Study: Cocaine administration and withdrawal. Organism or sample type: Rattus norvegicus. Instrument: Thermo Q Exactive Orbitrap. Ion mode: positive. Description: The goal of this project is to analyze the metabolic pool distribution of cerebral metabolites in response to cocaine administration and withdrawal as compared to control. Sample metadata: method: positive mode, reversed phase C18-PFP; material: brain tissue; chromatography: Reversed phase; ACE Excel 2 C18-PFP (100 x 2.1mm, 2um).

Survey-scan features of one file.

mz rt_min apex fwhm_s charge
569.4 4.53 2.8e4 3 -
919.3 4.53 2.7e4 2 -
219.3 4.53 2.4e4 7 -
192.2 4.54 9.2e4 3 -
915.1 4.54 7.0e4 4 -
868.5 4.54 4.7e4 4 -
817.8 4.54 4.7e4 3 -
560.2 4.54 3.4e4 2 -
575.2 4.54 3.4e4 3 1
895.4 4.54 3.4e4 3 -
925.9 4.54 3.3e4 2 -
810.6 4.54 3.0e4 4 -
218.2 4.54 2.8e4 7 -
814.1 4.54 2.5e4 3 -
772.3 4.54 2.2e4 2 -
584.2 4.55 6.1e4 3 -
889.8 4.55 5.6e4 3 -
571.2 4.55 3.8e4 2 -
579.7 4.55 3.5e4 2 1
731.7 4.55 3.2e4 3 -
903.1 4.55 2.2e4 2 -
595.1 4.56 7.8e4 2 -
907.1 4.56 5.1e4 3 -
591.0 4.56 4.7e4 2 -
829.0 4.56 3.3e4 2 -
586.4 4.56 3.1e4 3 -
992.7 4.56 6.2e4 2 -
827.5 4.56 5.0e4 2 -
94.1 4.56 2.3e4 7 -
94.8 4.57 4.6e4 3 -
211.2 4.57 3.9e4 4 -
602.0 4.57 3.4e4 4 -
593.1 4.57 3.0e4 3 -
489.4 4.57 2.3e4 4 -
608.5 4.58 3.9e4 3 -
317.3 4.58 3.7e4 3 -
254.1 4.58 2.2e4 4 -
619.4 4.59 3.5e4 2 1
599.9 4.59 2.9e4 2 -
611.1 4.59 2.6e4 1 -
963.1 4.59 2.3e4 3 -
614.0 4.59 2.3e4 4 -
316.5 4.60 3.5e4 2 -
492.4 4.60 2.8e4 3 -
502.7 4.60 2.4e4 3 -
626.4 4.60 2.3e4 2 -
855.5 4.60 5.6e4 3 -
866.2 4.60 3.8e4 2 -
245.2 4.60 2.8e4 3 -
505.7 4.60 2.6e4 3 -
931.8 4.60 2.5e4 2 -
846.3 4.60 2.4e4 1 -
506.8 4.61 3.0e4 5 -
204.4 4.62 6.0e4 5 -
95.3 4.63 6.3e4 3 -
994.4 4.63 3.3e4 3 -
542.9 4.63 2.8e4 3 -
531.1 4.63 2.6e4 2 -
667.8 4.63 2.3e4 4 -
870.5 4.63 3.2e4 5 -
663.7 4.63 2.7e4 2 -
550.7 4.64 4.8e4 3 -
545.3 4.64 2.2e4 3 -
705.3 4.65 4.2e4 4 -
536.2 4.65 2.9e4 3 -
541.7 4.65 2.9e4 3 -
966.7 4.66 2.7e4 3 -
559.5 4.67 4.4e4 2 -
568.3 4.67 5.9e4 1 1
587.4 4.67 3.3e4 2 -
160.1 4.67 2.3e4 2 -
982.9 4.67 2.3e4 2 -
590.9 4.68 3.3e4 2 -
242.9 4.68 2.4e4 5 -
599.7 4.69 3.8e4 3 -
597.6 4.69 3.3e4 3 1
512.3 4.69 3.2e4 3 -
601.6 4.69 2.8e4 3 -
505.4 4.69 2.6e4 2 -
188.1 4.69 2.3e4 8 -
578.0 4.69 2.3e4 4 -
514.6 4.70 4.1e4 2 -
614.0 4.70 3.3e4 2 -
590.0 4.70 2.9e4 3 -
261.2 4.70 2.8e4 3 -
131.1 4.70 2.5e4 3 -
212.4 4.70 2.2e4 1 -
612.7 4.70 3.8e4 3 -
621.4 4.70 3.1e4 3 -
255.1 4.70 3.1e4 3 -
521.5 4.70 2.5e4 2 -
503.8 4.70 2.5e4 3 -
520.0 4.71 3.5e4 2 -
624.6 4.71 2.7e4 2 -
620.9 4.71 2.6e4 4 -
629.5 4.71 2.5e4 4 -
184.5 4.71 2.4e4 4 -
529.1 4.71 2.3e4 3 -
615.4 4.71 2.3e4 3 -
94.3 4.72 3.3e4 2 -
612.2 4.72 2.8e4 3 -
638.3 4.72 3.3e4 3 -
401.3 4.72 3.0e4 4 -
635.5 4.72 2.8e4 3 -
640.2 4.72 2.4e4 2 -
643.5 4.72 2.3e4 3 -
379.1 4.73 4.6e4 2 -
205.0 4.73 4.1e4 5 -
401.5 4.73 3.1e4 4 -
203.1 4.73 2.2e4 5 -
395.3 4.74 3.7e4 4 -
554.5 4.74 3.5e4 3 -
155.1 4.74 3.0e4 9 -
212.8 4.74 2.5e4 6 -
194.9 4.75 5.7e4 10 -
228.2 4.75 3.9e4 3 -
175.0 4.75 3.5e4 6 -
996.9 4.75 3.5e4 4 -
195.3 4.76 6.4e4 6 -
968.2 4.76 6.4e4 2 -
215.0 4.76 2.3e4 4 -
204.0 4.76 2.2e4 4 -
864.3 4.77 7.9e4 5 -
977.3 4.77 2.8e4 2 -
570.9 4.77 2.5e4 2 -
282.6 4.77 2.4e4 5 -
924.8 4.77 7.3e4 2 -
244.3 4.77 5.0e4 2 -
447.4 4.77 2.5e4 2 -
973.7 4.78 7.1e4 2 -
958.5 4.78 5.9e4 2 -
665.0 4.78 3.7e4 5 -
212.0 4.78 2.2e4 7 -
194.2 4.79 2.6e4 8 -
862.2 4.80 5.2e4 3 -
300.4 4.80 2.3e4 2 -
945.0 4.80 8.4e4 3 -
979.2 4.80 7.5e4 2 -
891.0 4.81 9.7e4 3 -
866.1 4.81 9.1e4 2 1
882.2 4.81 8.4e4 2 -
856.2 4.81 7.4e4 3 -
999.7 4.81 3.9e4 2 -
983.9 4.81 3.8e4 3 -
989.9 4.82 8.8e4 5 -
939.0 4.82 8.1e4 5 -
974.4 4.82 7.6e4 4 -
851.0 4.82 6.0e4 3 -
950.0 4.82 5.9e4 3 -
924.7 4.82 5.7e4 4 -
843.0 4.82 4.1e4 3 1
914.7 4.82 3.1e4 4 -
853.0 4.83 9.2e4 2 -
872.3 4.83 9.2e4 2 -
933.2 4.83 8.7e4 3 -
992.0 4.83 8.2e4 4 -
893.5 4.83 8.2e4 2 -
835.9 4.83 8.1e4 4 -
903.8 4.83 8.0e4 2 -
920.2 4.83 7.8e4 2 -
824.4 4.83 6.0e4 3 -
932.1 4.83 4.8e4 3 -
348.3 4.83 2.9e4 2 -
219.0 4.83 2.4e4 3 -
993.6 4.84 1.0e5 1 -
843.5 4.84 8.4e4 2 -
883.0 4.84 7.7e4 3 -
839.0 4.84 4.7e4 4 -
909.4 4.84 3.6e4 2 -
988.8 4.85 8.6e4 4 -
877.6 4.85 7.5e4 2 -
949.5 4.85 7.2e4 3 -
888.9 4.85 6.5e4 3 -
863.9 4.85 5.3e4 3 -
205.2 4.85 3.0e4 2 -
916.7 4.85 2.7e4 2 -
218.1 4.85 2.2e4 4 -
898.5 4.85 7.2e4 2 -
868.7 4.85 5.9e4 3 -
919.6 4.85 4.9e4 4 -
968.5 4.85 4.1e4 4 -
900.7 4.85 3.0e4 3 -
923.4 4.85 2.7e4 4 -
999.7 4.85 2.7e4 1 -
503.5 4.85 2.6e4 2 -
498.0 4.85 2.5e4 2 -
854.1 4.86 7.3e4 4 -
956.9 4.86 7.0e4 3 -
827.7 4.86 7.0e4 4 -
759.9 4.86 6.9e4 2 -
890.8 4.86 5.7e4 2 -
783.7 4.86 4.3e4 3 -
206.4 4.86 4.0e4 5 -
850.0 4.86 4.0e4 4 -
880.9 4.86 2.3e4 3 -
739.9 4.87 8.0e4 3 -
805.5 4.87 7.9e4 4 -
873.8 4.87 6.3e4 3 1
848.1 4.87 5.7e4 3 -
721.1 4.87 5.5e4 3 -
890.1 4.87 5.0e4 4 -
958.5 4.87 4.9e4 4 -
832.2 4.87 4.9e4 4 -
935.4 4.87 4.3e4 4 -
856.3 4.87 4.1e4 4 -
796.9 4.87 3.1e4 5 -
172.3 4.87 2.8e4 3 -
920.2 4.88 4.4e4 3 -
889.2 4.88 4.1e4 3 -
951.9 4.88 3.4e4 4 -
858.2 4.88 3.2e4 5 -
147.2 4.88 2.3e4 3 -
943.0 4.88 6.9e4 1 -
951.2 4.88 6.4e4 2 -
897.6 4.88 5.1e4 3 -
804.4 4.88 3.7e4 4 -
745.1 4.88 2.5e4 4 -
960.4 4.89 6.7e4 3 -
404.8 4.89 4.5e4 4 -
183.1 4.89 3.3e4 11 -
297.2 4.89 2.9e4 5 -
298.4 4.89 2.7e4 2 -
374.9 4.90 9.8e4 2 -
862.0 4.90 7.0e4 4 1
408.7 4.90 5.6e4 2 1
404.5 4.90 5.3e4 2 -
921.4 4.90 5.2e4 3 -
374.1 4.90 5.2e4 3 -
939.5 4.90 3.6e4 5 -
407.5 4.90 3.3e4 2 -
932.7 4.90 3.2e4 4 -
279.0 4.90 3.2e4 5 -
410.3 4.90 3.2e4 2 -
365.0 4.90 3.0e4 2 -
391.0 4.90 2.7e4 2 -
382.8 4.90 2.6e4 2 -
957.5 4.90 2.3e4 5 -
405.5 4.91 1.0e5 2 1
253.1 4.91 8.4e4 3 -
892.5 4.91 6.7e4 6 -
265.0 4.91 6.7e4 3 1
912.3 4.91 6.4e4 3 -
376.8 4.91 6.3e4 2 -
293.8 4.91 5.2e4 5 -
263.0 4.91 5.1e4 3 -
935.8 4.91 5.1e4 3 -
408.0 4.91 4.4e4 3 -
296.3 4.91 3.0e4 4 -
216.6 4.91 2.8e4 6 -
990.0 4.91 2.2e4 5 -
95.2 4.92 7.8e4 8 -
262.2 4.92 3.6e4 4 -
270.1 4.92 3.5e4 3 -
505.9 4.92 3.0e4 4 -
267.1 4.92 2.3e4 5 -
177.1 4.92 2.3e4 10 -
830.9 4.92 5.4e4 3 -
94.4 4.92 3.3e4 4 -
789.1 4.93 4.1e4 4 -
876.0 4.94 4.4e4 3 -
475.5 4.94 2.7e4 3 -
172.2 4.94 2.6e4 14 -
972.6 4.95 3.9e4 6 -
898.6 4.95 3.2e4 3 1
500.2 4.95 2.8e4 4 -
179.2 4.95 7.8e4 3 -
505.3 4.95 4.2e4 4 -
828.4 4.95 3.2e4 1 -
168.1 4.96 2.3e4 4 -
473.5 4.97 9.0e4 2 1
451.2 4.97 4.9e4 2 -
987.8 4.97 3.9e4 6 -
498.2 4.97 3.0e4 3 -
503.4 4.97 2.3e4 3 -
343.4 4.98 3.1e4 2 -
250.1 4.98 2.6e4 3 -
113.2 4.99 2.6e4 21 -
293.3 5.00 3.2e4 2 -
215.2 5.00 3.2e4 4 -
384.1 5.00 2.8e4 1 -
912.9 5.00 2.5e4 5 -
326.5 5.01 7.1e4 2 -
327.5 5.01 3.0e4 2 -
342.7 5.01 2.3e4 2 -
233.2 5.02 3.8e4 13 -
269.0 5.02 2.8e4 5 -
300.2 5.02 4.6e4 4 -
351.2 5.02 2.7e4 3 -
258.2 5.02 2.4e4 4 -
231.2 5.03 3.5e4 3 -
257.9 5.03 2.9e4 4 -
248.1 5.03 2.6e4 15 -
281.2 5.03 2.2e4 4 -
330.0 5.04 9.6e4 2 -
271.1 5.04 4.9e4 3 -
447.1 5.04 3.4e4 3 -
234.0 5.04 9.2e4 3 -
335.2 5.04 7.0e4 3 -
239.2 5.04 6.6e4 3 -
187.0 5.04 5.1e4 19 -
558.2 5.04 4.5e4 3 -
533.5 5.04 4.2e4 3 1
218.1 5.04 3.2e4 16 -
170.2 5.04 2.3e4 11 -
298.4 5.04 2.3e4 6 -
217.1 5.05 8.1e4 3 -
391.2 5.05 5.8e4 3 1
389.2 5.05 5.6e4 3 -
216.2 5.05 5.3e4 8 -
299.3 5.05 4.4e4 6 -
388.3 5.05 3.0e4 2 -
353.3 5.05 2.6e4 6 -
390.3 5.05 2.5e4 2 -
357.2 5.05 2.5e4 7 -
372.2 5.05 2.2e4 12 -
334.0 5.06 5.9e4 3 -
339.3 5.06 4.0e4 3 -
393.3 5.06 2.9e4 3 -
394.3 5.06 2.8e4 5 -
373.3 5.06 2.8e4 3 -
563.4 5.07 3.6e4 5 1
284.1 5.07 7.6e4 2 -
250.5 5.07 2.4e4 4 -
519.8 5.08 8.1e4 3 1
262.1 5.08 6.0e4 3 -
267.2 5.08 4.8e4 4 -
459.4 5.08 3.4e4 3 -
329.3 5.08 3.1e4 10 -
503.0 5.08 2.6e4 4 -
188.1 5.08 2.6e4 15 -
400.3 5.08 2.5e4 8 -
479.4 5.08 2.3e4 4 -
195.9 5.09 1.0e5 19 -
545.5 5.09 6.9e4 2 1
185.2 5.09 6.1e4 27 -
347.2 5.09 5.8e4 3 -
525.3 5.09 4.8e4 4 1
245.2 5.09 4.6e4 4 -
523.2 5.09 3.3e4 3 -
575.5 5.09 2.8e4 2 -
212.3 5.09 2.6e4 6 -
358.3 5.09 2.2e4 8 -
570.1 5.10 6.9e4 2 1
194.3 5.10 4.1e4 6 -
426.4 5.10 4.1e4 2 -
202.0 5.10 4.1e4 24 -
539.4 5.10 4.0e4 3 -
612.0 5.10 3.5e4 2 -
576.5 5.10 3.4e4 2 -
383.7 5.10 2.9e4 4 -
296.1 5.10 2.7e4 4 -
318.1 5.10 2.4e4 9 -
524.3 5.10 2.3e4 4 -
249.2 5.10 2.8e4 10 -
417.3 5.10 2.6e4 3 -
133.2 5.10 2.6e4 17 -
184.2 5.10 2.3e4 10 -
229.2 5.11 9.8e4 3 -
283.2 5.11 7.6e4 3 -
244.1 5.11 6.5e4 3 -
164.2 5.11 5.3e4 17 -
251.2 5.11 5.2e4 6 -
247.2 5.11 4.4e4 3 -
228.3 5.11 3.7e4 4 -
243.2 5.12 4.3e4 6 -
621.5 5.12 4.2e4 3 1
275.2 5.12 2.7e4 4 -
616.3 5.12 2.4e4 3 -
225.2 5.12 3.6e4 7 -
95.2 5.12 3.6e4 4 -
377.1 5.12 3.5e4 4 -
220.1 5.12 3.3e4 11 -
259.2 5.12 3.0e4 6 -
438.3 5.12 2.2e4 6 -
359.3 5.13 9.2e4 3 -
236.2 5.13 4.2e4 4 -
261.2 5.13 4.0e4 5 -
591.4 5.13 3.5e4 3 1
276.1 5.13 3.1e4 7 -
344.1 5.13 2.9e4 9 -
232.1 5.13 2.7e4 9 -
573.9 5.13 2.3e4 7 -
457.0 5.13 2.2e4 7 -
496.5 5.13 2.2e4 8 -
506.3 5.13 2.2e4 8 -
647.1 5.14 9.2e4 2 -
383.0 5.14 8.6e4 2 -
322.4 5.14 5.3e4 3 -
669.3 5.14 5.0e4 2 1
345.2 5.14 3.8e4 3 -
327.2 5.14 3.7e4 5 -
575.3 5.14 3.3e4 3 -
428.4 5.14 2.9e4 4 -
455.2 5.14 2.7e4 6 -
376.1 5.14 2.6e4 7 -
278.1 5.14 2.2e4 4 -
598.1 5.15 2.7e4 5 -
242.2 5.15 2.7e4 7 -
466.3 5.15 4.4e4 3 -
166.1 5.15 4.2e4 10 -
